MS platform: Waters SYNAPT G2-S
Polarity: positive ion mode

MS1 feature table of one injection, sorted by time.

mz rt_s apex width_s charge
1170.300 22 3.8e2 3 -
877.250 22 5.8e2 7 -
103.019 22 5.2e2 26 -
1172.307 22 4.6e2 7 -
1131.305 22 3.9e2 4 -
950.256 22 7.4e2 6 1
447.122 23 4.2e2 27 -
448.037 23 3.9e2 6 -
1169.317 23 7.5e2 18 -
523.969 23 3.9e2 17 -
161.041 25 7.1e2 7 -
627.977 25 4.2e2 10 -
1130.305 27 7.2e2 6 -
550.616 27 7.2e2 6 -
1132.291 27 5.9e2 10 -
217.046 27 5.8e2 6 -
281.045 27 5.5e2 9 -
1173.322 27 4.9e2 2 -
415.026 27 4.5e2 19 -
503.098 27 4.4e2 5 -
877.235 27 3.8e2 6 -
121.037 28 4.8e2 17 -
688.184 28 8.9e2 13 1
1024.282 28 8.8e2 15 -
836.217 28 5.5e2 12 -
983.268 28 5.5e2 2 -
468.970 28 4.3e2 15 -
1172.323 28 6.4e2 9 -
521.973 28 6.3e2 12 -
615.168 29 3.7e2 10 -
1058.268 30 6.2e2 11 -
799.237 30 5.9e2 4 -
1169.302 30 4.3e2 4 -
223.076 32 4.5e2 8 -
751.219 32 4.3e2 13 -
761.214 32 5.4e2 5 -
221.078 32 8.5e2 5 -
501.042 33 7.4e2 16 -
521.967 33 4.9e2 6 -
1022.290 33 8.4e2 5 -
